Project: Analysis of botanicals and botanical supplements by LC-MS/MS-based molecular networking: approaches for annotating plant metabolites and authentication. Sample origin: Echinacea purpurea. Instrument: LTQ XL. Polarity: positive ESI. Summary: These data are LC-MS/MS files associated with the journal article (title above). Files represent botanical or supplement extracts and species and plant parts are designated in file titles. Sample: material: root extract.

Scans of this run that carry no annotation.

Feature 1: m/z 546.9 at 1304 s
{"mz": [167.0, 215.1, 246.1, 314.5, 315.2, 324.3, 401.1, 403.0, 410.3, 429.3, 430.8, 433.5, 445.4, 458.5, 459.2, 462.3, 467.0, 473.4, 474.3, 487.4, 488.7, 500.9, 502.5, 514.4, 528.4, 529.4, 537.4, 538.5],
 "intensity": [4, 13, 4, 5, 33, 5, 3, 30, 4, 6, 13, 7, 3, 6, 100, 3, 3, 10, 5, 21, 3, 3, 4, 4, 24, 26, 8, 7]}

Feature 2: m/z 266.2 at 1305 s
{"mz": [90.9, 105.0, 125.0, 132.9, 137.1, 140.0, 146.7, 148.8, 164.2, 167.1, 172.2, 174.7, 179.0, 187.1, 189.2, 192.0, 192.9, 208.4, 210.3, 222.3, 223.0, 239.1, 248.3, 249.3, 250.8, 252.1, 266.1],
 "intensity": [4, 3, 5, 8, 5, 3, 2, 3, 3, 5, 5, 12, 3, 8, 8, 5, 9, 5, 10, 10, 3, 5, 4, 5, 100, 3, 21]}

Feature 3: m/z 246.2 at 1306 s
{"mz": [78.9, 90.9, 105.0, 106.0, 116.9, 119.0, 129.9, 131.0, 132.0, 133.0, 145.1, 147.1, 155.0, 160.1, 161.2, 173.1, 174.1, 175.1, 175.9, 180.0, 186.2, 190.0, 202.2, 218.1, 228.4, 229.2, 230.1, 246.1],
 "intensity": [5, 18, 39, 4, 7, 35, 11, 12, 3, 14, 49, 69, 4, 9, 3, 100, 5, 11, 14, 3, 14, 39, 3, 21, 6, 3, 7, 21]}

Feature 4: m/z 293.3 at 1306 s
{"mz": [90.9, 92.9, 94.9, 105.0, 106.9, 120.9, 123.1, 125.0, 131.0, 133.0, 135.0, 145.0, 149.1, 150.9, 159.1, 164.1, 165.1, 176.9, 205.0, 218.9, 220.8, 222.9, 235.1, 237.1, 257.1, 261.0, 275.1, 293.2],
 "intensity": [3, 2, 3, 3, 6, 10, 4, 2, 3, 2, 2, 2, 3, 7, 3, 2, 3, 7, 2, 2, 2, 3, 3, 10, 2, 2, 28, 100]}

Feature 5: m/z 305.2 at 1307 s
{"mz": [129.0, 131.8, 138.9, 170.0, 190.8, 193.2, 200.1, 204.1, 207.0, 212.0, 213.2, 217.1, 232.1, 233.1, 235.1, 243.1, 245.0, 247.1, 249.1, 259.1, 261.1, 262.9, 269.1, 277.1, 287.2, 291.2, 296.8, 305.1],
 "intensity": [2, 1, 2, 1, 1, 4, 1, 1, 2, 16, 11, 1, 3, 1, 1, 1, 1, 1, 3, 6, 2, 1, 4, 5, 12, 1, 1, 100]}

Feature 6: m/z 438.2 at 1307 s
{"mz": [128.0, 145.0, 146.9, 157.0, 173.0, 190.9, 230.1, 246.2, 264.2, 420.3, 438.5],
 "intensity": [3, 4, 3, 4, 2, 5, 6, 30, 100, 91, 3]}

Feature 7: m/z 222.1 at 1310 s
{"mz": [66.9, 71.8, 73.9, 78.8, 80.8, 92.9, 94.8, 104.9, 106.9, 121.0, 122.9, 128.0, 131.1, 140.0, 149.0, 151.8, 154.1, 166.0, 180.1, 181.1, 194.1, 204.5, 207.0, 222.1],
 "intensity": [18, 4, 16, 8, 97, 5, 4, 5, 26, 17, 100, 3, 8, 3, 61, 4, 5, 14, 3, 2, 9, 4, 3, 3]}

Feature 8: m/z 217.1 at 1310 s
{"mz": [72.0, 80.9, 94.9, 105.0, 108.9, 118.9, 121.0, 128.8, 131.1, 132.0, 133.1, 134.9, 145.1, 146.0, 147.1, 157.1, 159.0, 160.0, 161.1, 171.1, 172.9, 175.1, 188.1, 189.1, 199.0, 201.9, 202.6, 217.1],
 "intensity": [5, 9, 6, 7, 12, 5, 9, 21, 10, 12, 14, 10, 8, 25, 48, 17, 8, 21, 30, 8, 5, 15, 7, 37, 55, 17, 6, 100]}

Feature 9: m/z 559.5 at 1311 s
{"mz": [281.0, 282.1, 285.3, 298.2, 299.2, 300.2, 344.0, 360.3, 366.1, 388.4, 404.4, 416.4, 420.3, 422.7, 423.3, 424.5, 439.3, 442.2, 457.0, 458.3, 460.5, 475.3, 485.9, 515.5, 527.4, 541.4, 550.2, 559.4],
 "intensity": [7, 7, 6, 14, 9, 8, 7, 7, 13, 7, 10, 12, 7, 7, 11, 11, 13, 9, 9, 22, 13, 16, 21, 44, 73, 100, 11, 20]}

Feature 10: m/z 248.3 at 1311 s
{"mz": [73.9, 78.9, 80.8, 90.9, 92.9, 105.0, 106.8, 118.9, 121.0, 128.0, 129.0, 132.9, 142.1, 147.1, 148.4, 149.1, 152.0, 157.1, 170.0, 174.3, 175.0, 192.0, 194.1, 206.2, 206.9, 220.3, 230.1, 248.2],
 "intensity": [3, 12, 11, 18, 37, 16, 39, 9, 21, 4, 3, 37, 6, 40, 7, 100, 3, 5, 5, 10, 48, 33, 3, 3, 3, 4, 11, 3]}

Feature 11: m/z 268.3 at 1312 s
{"mz": [111.0, 129.2, 139.4, 141.0, 148.9, 169.1, 171.2, 179.1, 184.1, 189.0, 209.5, 210.5, 212.2, 213.0, 218.8, 226.0, 227.1, 236.0, 238.4, 239.4, 240.2, 245.0, 250.1, 252.2, 253.1, 254.0, 265.8, 268.2],
 "intensity": [6, 8, 6, 8, 15, 7, 11, 9, 6, 8, 22, 12, 23, 8, 13, 19, 21, 10, 8, 23, 10, 15, 100, 12, 13, 24, 9, 35]}

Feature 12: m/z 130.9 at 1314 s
{"mz": [73.9, 90.9, 102.9, 115.3, 116.0, 128.9, 131.0],
 "intensity": [7, 67, 54, 8, 12, 2, 100]}

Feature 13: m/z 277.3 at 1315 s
{"mz": [92.9, 107.0, 121.0, 131.0, 133.0, 134.9, 147.0, 149.0, 159.1, 161.1, 163.1, 171.0, 173.1, 175.1, 177.1, 179.0, 181.0, 185.1, 193.2, 195.0, 207.1, 213.0, 217.0, 221.0, 231.1, 235.1, 241.2, 259.1],
 "intensity": [8, 10, 22, 7, 7, 42, 9, 52, 12, 18, 23, 6, 9, 7, 10, 4, 6, 10, 5, 10, 12, 6, 11, 19, 8, 100, 23, 41]}

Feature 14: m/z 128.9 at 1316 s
{"mz": [55.0, 71.8, 72.7, 73.9, 82.8, 110.9, 129.0],
 "intensity": [7, 100, 5, 2, 4, 23, 100]}

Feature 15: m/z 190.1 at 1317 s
{"mz": [90.9, 104.9, 118.8, 129.0, 131.0, 134.0, 143.0, 144.1, 145.0, 147.0, 148.0, 155.0, 162.1, 172.2, 173.0, 190.2],
 "intensity": [4, 5, 5, 2, 9, 9, 3, 3, 59, 15, 18, 6, 10, 22, 100, 6]}

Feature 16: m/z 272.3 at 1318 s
{"mz": [90.9, 92.9, 105.0, 114.9, 116.9, 129.0, 131.0, 133.0, 142.0, 143.0, 144.1, 156.9, 159.0, 160.1, 161.0, 167.1, 171.0, 174.0, 175.1, 185.1, 191.8, 193.1, 195.2, 202.0, 204.2, 230.1, 244.2, 254.3],
 "intensity": [12, 4, 10, 11, 54, 28, 56, 13, 12, 14, 13, 40, 27, 8, 17, 5, 7, 10, 5, 24, 8, 5, 8, 100, 5, 6, 35, 14]}

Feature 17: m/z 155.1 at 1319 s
{"mz": [56.8, 71.9, 73.0, 81.8, 84.8, 89.1, 94.8, 96.8, 97.8, 99.0, 100.0, 109.1, 111.0, 113.9, 122.9, 126.0, 127.0, 128.9, 134.7, 137.0, 140.1, 143.6, 153.0, 155.1],
 "intensity": [2, 1, 1, 2, 4, 3, 6, 3, 7, 12, 4, 4, 2, 28, 6, 9, 9, 9, 4, 10, 4, 7, 15, 100]}

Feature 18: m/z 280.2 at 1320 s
{"mz": [109.0, 126.1, 145.1, 149.1, 152.1, 161.0, 163.2, 170.1, 192.1, 193.4, 196.1, 201.2, 203.2, 208.3, 216.1, 219.3, 220.2, 221.3, 224.1, 235.1, 235.9, 238.2, 250.0, 252.0, 262.1, 263.2, 265.0, 280.1],
 "intensity": [6, 6, 8, 8, 16, 11, 6, 11, 8, 7, 10, 8, 23, 7, 5, 21, 82, 8, 16, 6, 14, 11, 9, 32, 69, 14, 100, 35]}

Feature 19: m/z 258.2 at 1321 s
{"mz": [90.8, 105.0, 115.0, 116.9, 128.0, 128.9, 129.9, 143.0, 144.9, 146.0, 147.0, 147.9, 153.1, 154.0, 160.1, 161.1, 170.1, 170.9, 173.0, 188.0, 202.1, 216.1, 230.1, 240.1],
 "intensity": [4, 6, 3, 52, 6, 4, 7, 31, 100, 2, 2, 5, 2, 2, 6, 4, 4, 34, 3, 53, 6, 3, 15, 3]}

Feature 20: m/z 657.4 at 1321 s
{"mz": [379.8, 403.7, 416.3, 423.3, 518.4, 532.6, 537.3, 539.2, 540.8, 546.2, 555.1, 570.4, 572.7, 584.3, 589.4, 598.2, 599.2, 600.2, 613.4, 625.5, 629.4, 630.2, 639.5, 648.1, 652.8, 657.6],
 "intensity": [5, 2, 2, 5, 10, 100, 3, 3, 4, 7, 7, 2, 4, 6, 3, 8, 6, 4, 4, 2, 4, 4, 30, 4, 4, 21]}

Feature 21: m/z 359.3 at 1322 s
{"mz": [146.9, 155.2, 183.2, 185.1, 211.4, 217.0, 226.9, 231.1, 242.2, 247.5, 258.1, 259.3, 260.2, 270.8, 273.2, 277.3, 285.1, 286.1, 301.4, 303.2, 313.3, 315.4, 322.9, 331.4, 336.4, 341.3, 349.2, 359.3],
 "intensity": [3, 2, 2, 4, 2, 2, 4, 3, 2, 5, 1, 4, 6, 9, 2, 2, 3, 14, 5, 3, 5, 5, 2, 3, 2, 15, 2, 100]}

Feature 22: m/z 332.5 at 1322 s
{"mz": [117.0, 119.0, 212.2, 214.2, 240.3, 314.1],
 "intensity": [7, 47, 100, 7, 13, 2]}

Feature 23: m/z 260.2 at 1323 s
{"mz": [87.9, 90.8, 104.9, 116.8, 117.9, 119.0, 129.0, 130.0, 130.9, 142.0, 143.0, 144.3, 144.9, 146.0, 147.0, 155.0, 166.1, 172.2, 172.9, 174.9, 181.0, 189.0, 190.1, 232.2, 242.1],
 "intensity": [4, 11, 24, 9, 3, 21, 2, 4, 26, 8, 3, 5, 51, 6, 100, 3, 3, 6, 57, 4, 5, 3, 23, 4, 5]}

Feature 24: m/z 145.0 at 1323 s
{"mz": [90.9, 103.9, 105.0, 116.9, 128.0, 129.0, 130.0, 145.1],
 "intensity": [5, 3, 6, 100, 2, 3, 10, 39]}

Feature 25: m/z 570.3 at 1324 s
{"mz": [205.1, 207.1, 219.1, 233.1, 247.0, 249.1, 251.1, 259.1, 260.2, 261.2, 265.1, 275.2, 277.1, 281.2, 283.3, 293.3, 295.2, 303.2, 306.2, 309.3, 311.2, 317.2, 320.3, 327.4, 426.2, 468.3, 486.3, 552.4],
 "intensity": [5, 5, 5, 24, 5, 6, 5, 6, 8, 6, 5, 5, 5, 6, 7, 5, 5, 5, 28, 9, 6, 6, 9, 5, 9, 5, 100, 6]}

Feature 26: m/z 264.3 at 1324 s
{"mz": [96.9, 104.9, 106.9, 119.0, 121.0, 131.0, 132.9, 145.1, 147.0, 149.0, 163.0, 173.0, 191.0, 222.1, 246.3],
 "intensity": [2, 8, 5, 5, 4, 8, 20, 13, 5, 16, 6, 6, 100, 5, 4]}

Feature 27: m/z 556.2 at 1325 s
{"mz": [197.0, 209.1, 245.1, 269.2, 274.9, 282.2, 289.1, 293.3, 296.2, 303.1, 306.3, 307.2, 319.2, 321.2, 331.2, 335.0, 339.2, 345.1, 348.2, 363.2, 381.2, 424.2, 436.2, 454.3, 472.2, 513.3, 537.6, 538.4],
 "intensity": [19, 11, 16, 11, 20, 13, 17, 13, 43, 12, 14, 19, 18, 41, 23, 22, 26, 13, 10, 76, 14, 11, 27, 53, 43, 16, 25, 100]}

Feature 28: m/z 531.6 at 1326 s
{"mz": [232.3, 258.2, 298.5, 310.6, 317.4, 339.1, 357.3, 362.2, 369.4, 376.3, 392.4, 393.3, 413.2, 428.1, 429.3, 430.5, 440.6, 443.5, 458.3, 461.4, 487.5, 495.3, 499.3, 501.2, 513.3, 514.0, 522.4, 531.3],
 "intensity": [8, 8, 7, 11, 8, 17, 22, 16, 9, 11, 9, 7, 9, 12, 28, 17, 9, 8, 13, 23, 9, 10, 81, 17, 100, 9, 13, 23]}

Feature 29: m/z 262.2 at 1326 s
{"mz": [91.9, 105.0, 106.0, 106.9, 119.0, 120.1, 121.1, 131.0, 131.9, 132.9, 143.1, 145.0, 146.0, 147.1, 148.0, 149.1, 157.2, 174.0, 175.0, 182.1, 189.0, 191.1, 192.2, 206.0, 220.2, 234.2, 244.3, 262.2],
 "intensity": [16, 30, 41, 12, 29, 20, 14, 44, 22, 23, 17, 36, 100, 82, 89, 85, 14, 49, 68, 15, 27, 26, 27, 37, 17, 28, 29, 61]}

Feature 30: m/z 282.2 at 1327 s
{"mz": [133.9, 150.0, 166.1, 169.9, 171.9, 181.2, 182.1, 195.1, 200.1, 203.1, 209.2, 211.0, 213.2, 222.1, 223.1, 224.3, 226.2, 234.2, 240.1, 241.0, 242.1, 249.8, 253.3, 254.3, 264.1, 266.1, 267.2, 282.1],
 "intensity": [52, 7, 7, 13, 8, 6, 14, 8, 14, 19, 5, 6, 11, 17, 12, 10, 36, 6, 33, 8, 6, 8, 6, 22, 51, 100, 49, 18]}
